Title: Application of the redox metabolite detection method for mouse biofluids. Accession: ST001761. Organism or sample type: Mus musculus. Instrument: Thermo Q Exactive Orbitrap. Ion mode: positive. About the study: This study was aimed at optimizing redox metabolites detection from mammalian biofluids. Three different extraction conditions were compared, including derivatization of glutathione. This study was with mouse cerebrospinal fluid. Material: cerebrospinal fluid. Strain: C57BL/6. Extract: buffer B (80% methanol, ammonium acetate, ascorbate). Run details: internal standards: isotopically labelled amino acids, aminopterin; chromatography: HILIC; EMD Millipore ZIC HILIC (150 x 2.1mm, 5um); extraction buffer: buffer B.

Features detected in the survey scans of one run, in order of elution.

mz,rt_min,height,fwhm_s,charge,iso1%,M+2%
461.272,5.44,2.8e4,24,-,-,-
99.055,5.44,2.5e4,23,-,-,-
118.068,5.44,2.5e4,9,-,-,-
240.180,5.47,3.4e4,97,-,-,-
293.195,5.47,2.7e4,26,-,-,-
478.388,5.47,2.2e4,38,-,-,-
107.967,5.47,2.2e4,14,-,-,-
189.148,5.47,2.0e4,11,-,-,-
183.138,5.47,1.8e4,15,-,-,-
165.062,5.49,5.3e4,26,-,-,-
121.072,5.49,3.8e4,18,-,-,-
129.105,5.49,3.5e4,29,-,-,-
200.045,5.49,3.1e4,17,-,-,-
280.104,5.49,3.0e4,48,-,-,-
131.086,5.49,2.4e4,21,-,-,-
235.154,5.49,1.9e4,20,-,-,-
193.122,5.52,2.9e4,14,-,-,-
175.112,5.52,2.3e4,32,-,-,-
272.258,5.52,2.3e4,14,-,-,-
122.096,5.52,1.9e4,23,-,-,-
151.048,5.54,9.2e4,15,-,-,-
330.079,5.54,8.6e4,27,-,-,-
184.068,5.54,3.8e4,17,-,-,-
425.287,5.54,3.7e4,26,-,-,-
425.214,5.54,2.8e4,15,-,-,-
760.219,5.54,2.5e4,15,-,-,-
183.073,5.54,2.3e4,11,-,-,-
284.294,5.54,2.2e4,15,-,-,-
537.355,5.54,2.2e4,14,-,-,-
221.138,5.54,1.8e4,9,-,-,-
181.040,5.57,4.1e4,23,-,-,-
413.266,5.57,3.5e4,21,-,-,-
262.165,5.57,1.8e4,12,-,-,-
159.076,5.59,4.8e4,21,-,-,-
249.206,5.59,2.4e4,12,-,-,-
188.129,5.59,2.4e4,39,-,-,-
174.112,5.59,2.0e4,18,-,-,-
195.138,5.59,1.7e4,9,-,-,-
86.096,5.62,7.7e4,21,-,-,-
138.116,5.62,7.5e4,20,-,-,-
509.324,5.62,2.3e4,24,-,-,-
239.128,5.62,2.1e4,15,-,-,-
288.253,5.62,1.8e4,17,-,-,-
616.477,5.64,3.5e4,15,-,-,-
193.159,5.64,2.4e4,30,-,-,-
217.068,5.64,2.3e4,11,-,-,-
140.959,5.64,1.6e4,15,-,-,-
358.201,5.67,3.3e4,51,-,-,-
334.338,5.67,3.2e4,81,-,-,-
143.107,5.67,3.1e4,109,-,-,-
138.091,5.67,2.9e4,81,-,-,-
346.310,5.67,2.8e4,160,-,-,-
203.143,5.67,2.6e4,45,-,-,-
90.091,5.67,2.5e4,69,-,-,-
180.159,5.67,2.5e4,15,-,-,-
540.447,5.67,2.5e4,15,-,-,-
238.180,5.67,2.4e4,21,-,-,-
236.113,5.67,2.4e4,23,-,-,-
126.055,5.67,2.4e4,72,-,-,-
432.105,5.67,2.1e4,20,-,-,-
601.522,5.67,2.0e4,18,-,-,-
445.334,5.67,1.9e4,23,-,-,-
200.201,5.67,1.8e4,15,-,-,-
278.268,5.70,3.2e4,113,-,-,-
201.051,5.70,3.2e4,17,-,-,-
228.207,5.70,2.7e4,17,-,-,-
407.184,5.70,2.6e4,9,-,-,-
239.102,5.70,2.3e4,12,-,-,-
629.553,5.70,2.2e4,9,-,-,-
215.102,5.70,2.2e4,11,-,-,-
131.107,5.70,1.9e4,17,-,-,-
417.376,5.72,3.0e4,54,-,-,-
422.383,5.72,2.6e4,51,-,-,-
864.797,5.72,2.5e4,8,-,-,-
794.721,5.72,2.5e4,18,-,-,-
165.051,5.75,4.8e4,20,-,-,-
158.045,5.75,3.4e4,27,-,-,-
233.113,5.75,2.6e4,11,-,-,-
225.196,5.75,2.5e4,63,-,-,-
293.174,5.75,2.0e4,18,-,-,-
181.028,5.77,3.7e4,12,-,-,-
244.932,5.77,3.7e4,65,-,-,-
261.071,5.77,3.4e4,9,-,-,-
600.467,5.77,3.0e4,29,-,-,-
900.798,5.77,2.6e4,29,-,-,-
266.914,5.77,2.4e4,8,-,-,-
180.110,5.77,2.3e4,29,-,-,-
182.165,5.77,2.2e4,23,-,-,-
198.087,5.80,5.3e4,15,-,-,-
151.144,5.80,5.0e4,14,-,-,-
171.124,5.80,4.2e4,20,-,-,-
322.910,5.80,3.0e4,51,-,-,-
932.857,5.80,2.7e4,18,-,-,-
280.162,5.80,2.7e4,83,-,-,-
111.117,5.80,2.5e4,44,-,-,-
188.055,5.80,2.4e4,14,-,-,-
144.927,5.82,7.0e4,45,-,-,-
124.039,5.82,3.0e4,29,-,-,-
167.081,5.82,2.8e4,27,-,-,-
356.221,5.82,2.1e4,8,-,-,-
377.325,5.82,2.0e4,20,-,-,-
278.247,5.82,1.8e4,18,-,-,-
197.154,5.85,2.9e4,30,-,-,-
304.899,5.85,2.8e4,20,-,-,-
849.771,5.85,2.4e4,20,-,-,-
120.044,5.85,2.3e4,29,-,-,-
125.038,5.85,2.1e4,21,-,-,-
314.146,5.87,3.7e4,59,-,-,-
341.218,5.87,3.4e4,27,-,-,-
185.165,5.87,2.9e4,17,-,-,-
906.842,5.87,2.8e4,35,-,-,-
99.055,5.87,2.7e4,29,-,-,-
215.066,5.87,2.6e4,12,-,-,-
123.080,5.87,2.6e4,21,-,-,-
160.181,5.87,2.4e4,32,-,-,-
190.082,5.87,2.2e4,17,-,-,-
234.149,5.87,2.1e4,33,-,-,-
112.050,5.87,2.1e4,9,-,-,-
234.917,5.90,3.9e4,51,-,-,-
307.043,5.90,3.2e4,15,-,-,-
183.102,5.90,3.1e4,80,-,-,-
299.085,5.90,3.1e4,35,-,-,-
184.064,5.90,2.9e4,17,-,-,-
796.539,5.90,2.9e4,15,-,-,-
109.101,5.90,2.7e4,139,-,-,-
354.123,5.90,2.7e4,60,-,-,-
277.179,5.90,2.6e4,26,-,-,-
91.054,5.90,2.3e4,12,-,-,-
852.795,5.90,2.2e4,11,-,-,-
329.159,5.90,2.0e4,17,-,-,-
269.088,5.92,8.7e4,20,-,-,-
153.127,5.92,2.7e4,33,-,-,-
439.381,5.92,2.6e4,14,-,-,-
183.083,5.95,3.7e4,33,-,-,-
171.040,5.95,3.4e4,21,-,-,-
141.139,5.95,2.6e4,32,-,-,-
168.946,5.95,2.4e4,27,-,-,-
464.143,5.95,2.3e4,20,-,-,-
376.059,5.95,2.3e4,15,-,-,-
293.074,5.97,8.6e4,18,-,-,-
315.056,5.97,2.7e4,11,-,-,-
288.253,5.97,2.7e4,15,-,-,-
118.068,5.97,2.6e4,53,-,-,-
300.201,5.97,2.2e4,29,-,-,-
461.272,5.97,2.2e4,14,-,-,-
157.122,5.97,2.2e4,17,-,-,-
436.303,5.97,2.2e4,11,-,-,-
143.040,6.00,3.7e4,127,-,-,-
128.071,6.00,2.4e4,18,-,-,-
217.082,6.02,2.6e4,21,-,-,-
654.565,6.02,2.4e4,36,-,-,-
226.097,6.02,2.1e4,39,-,-,-
127.050,6.05,5.9e4,21,-,-,-
343.187,6.05,2.5e4,17,-,-,-
203.143,6.05,2.4e4,20,-,-,-
212.164,6.05,2.1e4,41,-,-,-
185.056,6.07,6.4e4,20,-,-,-
253.079,6.07,4.9e4,21,-,-,-
278.087,6.07,4.1e4,38,-,-,-
404.235,6.07,3.3e4,75,-,-,-
307.113,6.07,3.1e4,29,-,-,-
213.087,6.07,3.0e4,23,-,-,-
169.086,6.07,2.3e4,12,-,-,-
192.087,6.07,1.8e4,12,-,-,-
175.071,6.10,4.8e4,20,-,-,-
158.068,6.10,4.3e4,17,-,-,-
712.643,6.10,3.7e4,23,-,-,-
362.211,6.10,3.7e4,221,-,-,-
658.509,6.10,2.4e4,56,-,-,-
217.107,6.10,2.3e4,24,-,-,-
550.217,6.10,2.0e4,12,-,-,-
106.086,6.10,2.0e4,14,-,-,-
155.069,6.12,3.6e4,15,-,-,-
213.196,6.12,3.2e4,33,-,-,-
932.856,6.12,2.8e4,23,-,-,-
317.149,6.12,2.6e4,20,-,-,-
185.117,6.12,2.3e4,41,-,-,-
133.032,6.15,6.2e4,18,-,-,-
193.159,6.15,2.2e4,26,-,-,-
109.063,6.17,3.8e4,15,-,-,-
448.350,6.17,3.1e4,47,-,-,-
192.050,6.17,2.7e4,18,-,-,-
820.737,6.17,2.5e4,17,-,-,-
478.388,6.17,2.5e4,27,-,-,-
84.044,6.17,2.5e4,17,-,-,-
154.086,6.17,2.4e4,38,-,-,-
250.051,6.20,5.5e4,23,-,-,-
74.098,6.20,5.3e4,42,-,-,-
234.144,6.20,4.1e4,17,-,-,-
256.175,6.20,2.5e4,51,-,-,-
194.048,6.20,2.4e4,14,-,-,-
236.113,6.20,2.2e4,39,-,-,-
197.153,6.20,2.0e4,12,-,-,-
234.006,6.22,6.5e4,27,-,-,-
333.092,6.22,5.2e4,18,-,-,-
198.040,6.22,3.4e4,20,-,-,-
231.995,6.22,3.3e4,18,-,-,-
183.138,6.22,2.7e4,26,-,-,-
466.918,6.22,2.3e4,11,-,-,-
214.992,6.25,4.3e4,20,-,-,-
204.050,6.25,3.9e4,23,-,-,-
142.086,6.25,2.3e4,15,-,-,-
405.299,6.25,2.1e4,14,-,-,-
221.110,6.27,9.4e4,9,-,-,-
380.983,6.27,9.2e4,17,-,-,-
708.487,6.27,8.8e4,8,-,-,-
614.482,6.27,7.6e4,6,-,-,-
533.387,6.27,6.5e4,12,-,-,-
142.097,6.27,6.1e4,21,-,-,-
489.360,6.27,6.1e4,8,-,-,-
432.237,6.27,5.8e4,11,-,-,-
318.950,6.27,5.7e4,17,3,62,-
400.254,6.27,5.7e4,51,-,-,-
577.413,6.27,5.6e4,32,-,-,-
621.439,6.27,5.6e4,6,-,-,-
752.513,6.27,5.2e4,57,-,-,-
600.467,6.27,4.3e4,23,-,-,-
665.465,6.27,4.2e4,77,-,-,-
117.139,6.27,4.2e4,191,-,-,-
439.381,6.27,3.7e4,41,-,-,-
571.460,6.27,3.6e4,9,-,-,-
333.299,6.27,3.5e4,223,-,-,-
129.139,6.27,3.5e4,72,-,-,-
422.383,6.27,3.2e4,33,-,-,-
360.977,6.27,3.2e4,175,-,-,-
601.522,6.27,3.0e4,38,-,-,-
194.102,6.27,3.0e4,36,-,-,-
174.124,6.27,3.0e4,12,-,-,-
496.420,6.27,2.9e4,21,-,-,-
319.078,6.27,2.9e4,18,-,-,-
222.112,6.27,2.9e4,27,-,-,-
336.105,6.27,2.8e4,42,-,-,-
590.996,6.27,2.8e4,11,-,-,-
527.434,6.27,2.7e4,14,-,-,-
148.988,6.27,2.7e4,9,-,-,-
370.431,6.27,2.6e4,27,-,-,-
122.096,6.27,2.6e4,75,-,-,-
836.767,6.27,2.5e4,21,-,-,-
425.364,6.27,2.4e4,45,-,-,-
191.111,6.27,2.4e4,24,-,-,-
249.108,6.27,2.4e4,12,-,-,-
90.091,6.27,2.4e4,32,-,-,-
411.178,6.27,2.1e4,15,-,-,-
329.159,6.27,2.1e4,14,-,-,-
416.214,6.27,2.0e4,9,-,-,-
74.060,6.27,2.0e4,18,-,-,-
272.258,6.27,2.0e4,15,-,-,-
127.112,6.27,1.9e4,18,-,-,-
443.017,6.30,9.4e4,21,-,-,-
248.977,6.30,9.1e4,24,-,-,-
134.118,6.30,3.6e4,39,-,-,-
477.397,6.30,2.9e4,29,-,-,-
138.076,6.30,2.9e4,23,-,-,-
285.200,6.30,2.8e4,30,-,-,-
352.305,6.30,2.6e4,27,-,-,-
181.122,6.30,2.6e4,20,-,-,-
125.107,6.30,2.4e4,124,-,-,-
201.135,6.30,2.2e4,14,-,-,-
211.021,6.32,6.9e4,20,-,-,-
240.078,6.32,3.1e4,44,-,-,-
131.081,6.32,3.1e4,39,-,-,-
126.066,6.32,2.8e4,29,-,-,-
122.060,6.32,2.5e4,74,-,-,-
657.583,6.32,2.3e4,12,-,-,-
663.452,6.32,2.2e4,17,-,-,-
185.117,6.37,2.2e4,11,-,-,-
879.817,6.37,1.9e4,15,-,-,-
127.075,6.40,2.3e4,47,-,-,-
188.129,6.42,2.1e4,11,-,-,-
168.138,6.42,2.0e4,9,-,-,-
199.063,6.45,9.3e4,18,-,-,-
654.565,6.45,2.7e4,27,-,-,-
275.123,6.45,2.3e4,14,-,-,-
139.075,6.47,2.7e4,185,-,-,-
293.174,6.47,2.1e4,14,-,-,-
193.083,6.47,2.1e4,15,-,-,-
141.139,6.50,2.0e4,14,-,-,-
217.082,6.52,3.9e4,72,-,-,-
273.253,6.52,3.4e4,23,-,-,-
174.998,6.52,3.4e4,29,-,-,-
416.214,6.52,3.2e4,9,-,-,-
496.420,6.52,3.1e4,45,-,-,-
355.284,6.52,3.1e4,100,-,-,-
238.180,6.52,2.9e4,44,-,-,-
343.187,6.52,2.5e4,11,-,-,-
377.325,6.52,2.4e4,12,-,-,-
304.205,6.52,2.4e4,24,-,-,-
268.190,6.52,2.3e4,18,-,-,-
217.107,6.52,2.1e4,32,-,-,-
239.128,6.52,2.1e4,15,-,-,-
222.097,6.55,6.6e4,50,-,-,-
157.122,6.55,3.0e4,30,-,-,-
220.177,6.55,2.9e4,125,-,-,-
166.086,6.55,2.6e4,17,-,-,-
229.199,6.55,2.2e4,32,-,-,-
221.045,6.55,2.1e4,12,-,-,-
153.127,6.57,2.3e4,18,-,-,-
685.201,6.60,2.8e4,104,-,-,-
140.959,6.60,2.6e4,38,-,-,-
322.258,6.60,2.2e4,27,-,-,-
616.478,6.60,2.0e4,15,-,-,-
214.191,6.63,3.4e4,54,-,-,-
171.040,6.63,2.9e4,18,-,-,-
193.159,6.63,2.5e4,24,-,-,-
417.376,6.63,2.3e4,12,-,-,-
87.092,6.63,2.0e4,15,-,-,-
190.071,6.65,2.4e4,24,-,-,-
336.105,6.65,2.3e4,26,-,-,-
355.116,6.65,2.3e4,29,-,-,-
249.206,6.65,1.7e4,12,-,-,-
109.101,6.68,2.5e4,89,-,-,-
200.201,6.68,2.0e4,15,-,-,-
246.094,6.70,6.3e4,20,-,-,-
291.252,6.70,3.8e4,255,-,-,-
208.081,6.70,3.6e4,29,-,-,-
252.123,6.70,3.5e4,190,-,-,-
152.057,6.70,2.8e4,15,-,-,-
197.165,6.70,2.7e4,27,-,-,-
370.431,6.70,2.3e4,9,-,-,-
121.101,6.70,2.2e4,17,-,-,-
473.102,6.70,2.2e4,30,-,-,-
760.219,6.70,2.1e4,17,-,-,-
205.118,6.70,2.1e4,9,-,-,-
483.408,6.70,2.1e4,18,-,-,-
267.058,6.73,7.2e4,18,-,-,-
367.143,6.73,7.1e4,20,-,-,-
245.160,6.73,6.8e4,18,-,-,-
242.284,6.73,2.8e4,38,-,-,-
372.319,6.73,2.6e4,44,-,-,-
285.200,6.73,2.5e4,30,-,-,-
201.160,6.73,2.1e4,9,-,-,-
168.149,6.73,2.0e4,21,-,-,-
208.133,6.73,2.0e4,11,-,-,-
490.400,6.73,1.9e4,14,-,-,-
157.061,6.75,8.5e4,23,-,-,-
126.055,6.75,3.1e4,158,-,-,-
449.293,6.75,2.7e4,100,-,-,-
111.117,6.75,2.0e4,17,-,-,-
232.081,6.75,2.0e4,12,-,-,-
186.185,6.78,3.0e4,167,-,-,-
185.117,6.78,2.9e4,14,-,-,-
236.113,6.78,2.4e4,26,-,-,-
169.086,6.78,2.1e4,33,-,-,-
202.118,6.80,4.5e4,21,-,-,-
217.068,6.80,3.1e4,26,-,-,-
118.068,6.80,2.5e4,21,-,-,-
203.143,6.80,2.2e4,32,-,-,-
537.355,6.80,2.1e4,11,-,-,-
123.080,6.80,1.8e4,6,-,-,-
252.159,6.83,3.6e4,106,-,-,-
125.096,6.83,3.2e4,101,-,-,-
334.337,6.83,2.3e4,14,-,-,-
230.175,6.83,2.0e4,15,-,-,-
874.783,6.83,1.8e4,15,-,-,-
352.305,6.83,1.8e4,8,-,-,-
234.917,6.85,5.4e4,36,-,-,-
448.349,6.85,3.0e4,125,-,-,-
223.063,6.85,2.7e4,128,-,-,-
138.091,6.85,2.6e4,98,-,-,-
162.929,6.85,2.6e4,26,-,-,-
180.159,6.85,2.5e4,68,-,-,-
195.138,6.85,1.6e4,12,-,-,-
202.922,6.88,4.1e4,32,-,-,-
214.253,6.88,3.0e4,56,-,-,-
206.102,6.88,2.4e4,24,-,-,-
166.064,6.88,2.0e4,18,-,-,-
445.334,6.88,2.0e4,26,-,-,-
87.044,6.88,1.9e4,12,-,-,-
144.927,6.90,8.2e4,45,-,-,-
166.107,6.90,8.0e4,20,-,-,-
175.071,6.90,5.1e4,21,-,-,-
244.932,6.90,3.9e4,47,-,-,-
168.138,6.90,3.1e4,21,-,-,-
168.065,6.90,2.3e4,39,-,-,-
100.039,6.90,1.7e4,9,-,-,-
127.050,6.93,5.5e4,26,-,-,-
211.169,6.93,3.8e4,238,-,-,-
160.097,6.93,3.5e4,20,-,-,-
322.909,6.93,3.5e4,44,-,-,-
127.087,6.93,3.1e4,98,-,-,-
158.045,6.93,2.8e4,17,-,-,-
422.383,6.93,2.8e4,23,-,-,-
444.308,6.93,2.8e4,35,-,-,-
274.910,6.93,2.5e4,33,-,-,-
136.950,6.93,2.4e4,17,-,-,-
436.303,6.93,2.4e4,17,-,-,-
186.076,6.95,4.5e4,57,-,-,-
148.097,6.95,3.5e4,29,-,-,-
273.048,6.95,2.4e4,15,-,-,-
196.126,6.95,2.4e4,29,-,-,-
279.180,6.95,2.3e4,23,-,-,-
186.040,6.95,2.3e4,11,-,-,-
220.081,6.95,2.3e4,17,-,-,-
158.118,6.98,2.7e4,133,-,-,-
218.113,7.00,7.5e4,21,-,-,-
168.946,7.00,3.6e4,44,-,-,-
304.899,7.00,2.9e4,44,-,-,-
156.991,7.00,2.8e4,113,-,-,-
226.097,7.00,2.7e4,21,-,-,-
122.006,7.00,2.1e4,21,-,-,-
